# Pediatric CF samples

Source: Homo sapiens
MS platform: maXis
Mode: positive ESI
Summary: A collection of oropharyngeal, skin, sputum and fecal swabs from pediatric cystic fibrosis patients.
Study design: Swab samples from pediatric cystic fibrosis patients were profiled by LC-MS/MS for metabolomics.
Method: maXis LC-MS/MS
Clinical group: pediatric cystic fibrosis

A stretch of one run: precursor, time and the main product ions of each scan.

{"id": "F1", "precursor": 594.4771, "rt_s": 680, "ions": [[107.0861,169],[109.1196,175],[111.0793,183],[115.0882,208],[127.0745,181],[137.1079,137],[147.1135,181],[149.1288,166],[156.9521,206],[159.9662,175],[181.0858,152],[181.1197,285],[183.0990,672],[195.1000,475],[211.0947,348],[212.0932,152],[219.1359,150],[229.1051,179],[229.1762,139],[233.1757,137],[236.1961,166],[249.1156,221],[259.2088,260],[275.1593,237],[279.9298,210],[294.1720,152],[295.2277,250],[315.1544,264],[339.1905,214],[343.2402,179],[375.3608,191],[550.5620,271],[576.5272,146],[591.4958,999],[592.4847,395],[592.5627,160]]}

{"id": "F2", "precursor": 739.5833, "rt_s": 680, "ions": [[99.0780,125],[115.0749,161],[117.0889,377],[151.1122,228],[157.1215,238],[175.1342,144],[215.1480,119],[233.1811,246],[262.2601,136],[273.1966,125],[309.2858,151],[310.2769,181],[313.2102,171],[389.2467,305],[398.2790,151],[409.2726,142],[425.3159,122],[447.2926,354],[455.3061,332],[467.3061,180],[467.8118,161],[487.3218,117],[503.3221,138],[505.3315,312],[525.3618,179],[546.3793,119],[563.3745,229],[600.4579,152],[612.4157,160],[621.4159,144],[679.4560,294],[736.5408,165],[736.5812,145],[737.5007,414],[737.5870,262],[739.5853,999]]}

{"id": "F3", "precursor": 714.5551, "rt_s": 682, "ions": [[95.0882,49],[117.0549,50],[137.1050,45],[177.1180,50],[193.1586,46],[193.2015,67],[195.1115,56],[212.1684,48],[230.1536,49],[231.2140,88],[233.1761,45],[275.1985,53],[283.2617,136],[307.2569,50],[323.2559,231],[324.2648,118],[329.2316,56],[333.2984,46],[360.2306,57],[367.1436,50],[367.3518,65],[377.3296,48],[401.2270,170],[403.2464,67],[447.2764,46],[576.4596,46],[579.5007,46],[644.4649,51],[645.5283,47],[646.5432,56],[710.5901,60],[711.5280,101],[711.5818,93],[712.4750,66],[712.5861,53],[714.5522,999]]}

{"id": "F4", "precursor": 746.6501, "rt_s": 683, "ions": [[309.2768,999],[310.2805,186],[311.2918,193],[409.2614,43],[447.2929,47],[467.3080,42],[676.5731,44],[743.5703,79],[744.8443,127],[746.6464,76]]}

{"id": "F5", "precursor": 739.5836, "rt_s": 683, "ions": [[115.0751,316],[117.0900,338],[118.0945,157],[157.1249,210],[175.1324,303],[233.1746,321],[244.1667,137],[265.1499,105],[272.1743,95],[273.1862,154],[277.2155,101],[283.2523,164],[291.2141,156],[309.2772,122],[310.2776,103],[340.2392,100],[389.2442,245],[401.2354,103],[429.2976,254],[438.2953,112],[447.2917,131],[455.3103,999],[456.3115,195],[473.3522,104],[505.3341,194],[558.4218,100],[563.3713,148],[583.3793,118],[619.3972,194],[621.4148,409],[679.4709,218],[680.4690,100],[736.5525,111],[737.5269,348],[737.6101,277],[739.5865,653]]}

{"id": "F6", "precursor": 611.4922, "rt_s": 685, "ions": [[89.0574,57],[100.1111,76],[127.0740,95],[133.0995,137],[137.1000,64],[139.0729,63],[151.1089,72],[165.0935,69],[183.0977,62],[191.0703,95],[204.1856,75],[215.1751,61],[219.1716,84],[230.2055,68],[262.1895,65],[279.2288,67],[285.1786,124],[295.1510,58],[299.1342,77],[301.1789,74],[303.1798,62],[309.2772,182],[312.3036,71],[327.2237,473],[327.2800,57],[328.2314,63],[329.2054,67],[333.0939,65],[524.3333,56],[591.3148,82],[594.5734,58],[604.5927,71],[607.7684,60],[609.3405,76],[609.5097,246],[611.4849,999]]}

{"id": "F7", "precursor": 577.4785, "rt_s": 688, "ions": [[227.1988,999],[228.2044,152],[319.2225,125],[320.2303,78],[321.2367,72],[365.1399,48],[575.4620,314],[577.4758,513]]}

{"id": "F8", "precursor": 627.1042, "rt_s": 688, "ions": [[117.0921,95],[157.1201,88],[165.0920,56],[175.1349,93],[195.1004,44],[213.1158,47],[233.1708,67],[248.1624,51],[259.1681,47],[277.1815,53],[295.1896,89],[296.1955,43],[307.2597,82],[313.2721,54],[317.1713,50],[323.2580,199],[324.2596,46],[333.2942,51],[389.2505,74],[390.2516,46],[447.2908,72],[561.3694,40],[563.3744,57],[621.4237,127],[623.5123,44],[625.5013,999]]}

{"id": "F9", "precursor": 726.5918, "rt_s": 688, "ions": [[127.0793,37],[153.0940,34],[157.1203,52],[173.1307,37],[177.1162,46],[181.1219,38],[185.1336,63],[199.1491,36],[233.1722,50],[283.2651,51],[295.2966,43],[319.2197,47],[371.2383,36],[395.3587,39],[397.2685,37],[398.2918,36],[409.2632,43],[412.2126,37],[412.2762,42],[413.2996,37],[417.2204,46],[447.2966,70],[468.8132,40],[583.8960,37],[599.4646,105],[612.9396,35],[659.5261,51],[679.4814,49],[680.4556,35],[699.4568,36],[722.5452,50],[723.4626,37],[723.5685,170],[723.6205,52],[724.5786,80],[726.5928,999]]}

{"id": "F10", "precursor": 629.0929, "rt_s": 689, "ions": [[108.0857,68],[117.0918,76],[175.1330,62],[263.2300,44],[283.2624,999],[284.2758,56],[307.2606,103],[308.2625,58],[309.2785,58],[313.2668,43],[317.1736,113],[318.1771,40],[323.2587,289],[371.2451,53],[389.2569,46],[447.2913,56],[467.2979,46],[505.3431,73],[525.3568,41],[621.4181,127],[625.4984,258],[626.5031,425],[627.4559,69],[627.5029,113],[629.0912,240]]}

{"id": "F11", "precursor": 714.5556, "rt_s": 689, "ions": [[115.0754,99],[151.0917,127],[157.1241,94],[159.1394,98],[173.1225,109],[177.1242,107],[190.1617,113],[227.1917,103],[228.2041,110],[230.2146,114],[233.0769,187],[234.2341,122],[261.1049,118],[269.1863,94],[283.2642,110],[286.2205,97],[290.2483,102],[323.2589,352],[369.3779,144],[371.1867,116],[374.8436,113],[392.2667,98],[402.2402,147],[411.3504,126],[417.2265,110],[427.2397,170],[429.2772,253],[430.2533,137],[643.4841,108],[657.4579,94],[710.6157,119],[711.5235,254],[711.5959,301],[712.5283,254],[712.6080,280],[714.5591,999]]}

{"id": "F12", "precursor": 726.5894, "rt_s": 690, "ions": [[111.0824,35],[117.0893,35],[177.1262,46],[185.1325,33],[217.1191,36],[239.1249,35],[255.1491,38],[267.1545,43],[284.2597,49],[287.2716,32],[300.2801,34],[315.3036,34],[351.2223,44],[378.2404,43],[386.2387,43],[387.2423,66],[411.2637,37],[411.3514,33],[417.2183,46],[417.2657,42],[438.3090,35],[446.3004,34],[467.3045,34],[496.3262,57],[525.3540,52],[554.8885,40],[597.4363,47],[599.4542,67],[659.4385,63],[706.6296,36],[708.4089,33],[722.5774,44],[723.5714,145],[724.5710,99],[724.6620,35],[726.5939,999]]}
